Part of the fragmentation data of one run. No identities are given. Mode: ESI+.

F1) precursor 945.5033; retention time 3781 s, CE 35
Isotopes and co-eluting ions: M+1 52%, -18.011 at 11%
{"productMz": [903.6590, 901.3118, 797.7106, 786.5366, 615.4852, 864.0679, 812.0488, 813.8159, 714.5449, 498.2889], "ab": [100.0, 38.2, 29.0, 28.1, 25.0, 23.2, 22.4, 21.1, 19.6, 18.7]}

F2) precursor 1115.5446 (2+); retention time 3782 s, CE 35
{"productMz": [1976.3582, 1988.6652, 1979.0256, 1968.2649, 1986.8441, 1966.5778, 1907.0670, 1993.4335, 1995.1964, 1990.7424], "ab": [100.0, 53.7, 45.9, 35.6, 31.1, 27.8, 23.4, 14.4, 14.0, 12.3]}

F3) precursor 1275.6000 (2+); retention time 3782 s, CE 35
{"productMz": [1979.1842, 1993.2205, 1975.2230, 1961.1039, 1966.4596, 1904.5121, 1989.2943, 1952.0017, 1936.8733, 1962.6605], "ab": [100.0, 72.0, 47.4, 30.8, 29.3, 24.7, 22.1, 17.7, 11.6, 11.3]}

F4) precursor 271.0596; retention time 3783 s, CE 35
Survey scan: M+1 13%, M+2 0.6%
{"productMz": [152.9061, 243.0397, 215.0853, 253.0480, 148.9460, 159.0356, 145.0343, 187.0324, 225.0251, 197.0507], "ab": [100.0, 96.1, 89.3, 49.4, 27.2, 22.5, 18.9, 16.8, 14.4, 5.1]}

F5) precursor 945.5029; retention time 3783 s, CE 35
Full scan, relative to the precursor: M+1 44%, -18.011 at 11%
{"productMz": [670.0888, 601.4760, 439.3050, 785.9974, 268.0943, 460.2898, 385.0417], "ab": [100.0, 96.7, 70.8, 65.8, 63.5, 60.8, 29.7]}

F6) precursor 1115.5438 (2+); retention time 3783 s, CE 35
{"productMz": [1973.7030, 1947.6287, 1919.2765, 1934.2252, 1932.0818, 1822.5404, 1846.3016, 1975.3356, 1987.4869, 1994.3381], "ab": [100.0, 76.2, 72.6, 46.9, 44.1, 43.7, 28.5, 16.4, 15.0, 14.8]}

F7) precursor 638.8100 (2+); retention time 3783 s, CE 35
{"productMz": [620.4384, 525.1830, 621.7759, 542.6215, 733.3853, 1033.0701, 504.9902, 330.2986, 597.4727, 1163.8125], "ab": [100.0, 99.1, 89.2, 65.7, 61.0, 56.2, 52.1, 51.4, 41.0, 36.9]}

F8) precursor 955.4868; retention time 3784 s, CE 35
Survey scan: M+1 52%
{"productMz": [640.4367, 751.8891, 837.4241, 866.7142, 702.5014, 911.7570, 802.5912, 912.6017, 841.3193, 789.9984], "ab": [100.0, 82.4, 74.8, 47.1, 45.2, 41.9, 34.8, 27.0, 24.0, 23.1]}

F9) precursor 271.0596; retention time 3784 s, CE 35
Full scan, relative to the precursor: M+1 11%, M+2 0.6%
{"productMz": [215.1047, 152.9147, 243.1291, 253.1489, 149.0098, 159.0816, 144.9344, 225.1093, 186.9307, 216.1255], "ab": [100.0, 89.4, 84.2, 50.0, 23.9, 19.7, 16.5, 13.0, 7.3, 7.3]}

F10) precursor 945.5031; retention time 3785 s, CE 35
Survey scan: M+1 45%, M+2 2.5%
{"productMz": [457.3381, 615.3408, 439.2629, 711.2228, 813.8248, 845.5986, 421.3735, 579.3752, 553.3882, 752.6191], "ab": [100.0, 85.1, 62.9, 45.3, 34.7, 31.2, 29.7, 26.3, 24.1, 23.8]}

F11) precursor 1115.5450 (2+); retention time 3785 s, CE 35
{"productMz": [1928.5480, 1998.8361, 1993.9286, 1998.0380, 1987.2614, 1953.1622, 1978.2494, 1987.9719, 1935.5634, 1949.7444], "ab": [100.0, 46.1, 34.4, 33.5, 23.6, 23.5, 18.5, 17.2, 15.6, 14.7]}

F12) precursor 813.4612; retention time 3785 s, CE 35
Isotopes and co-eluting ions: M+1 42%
{"productMz": [617.4485, 459.2871, 457.3668, 441.3160, 616.1104, 599.2988, 458.2058, 440.2919, 635.0743, 381.1714], "ab": [100.0, 96.3, 72.9, 72.9, 61.4, 50.8, 43.6, 39.3, 38.1, 29.3]}

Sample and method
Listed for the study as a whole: food metagenome, blank sample
Instrument: LTQ-FT (Thermo Fisher Scientific)
This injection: food: Natto; organism: food metagenome
Study: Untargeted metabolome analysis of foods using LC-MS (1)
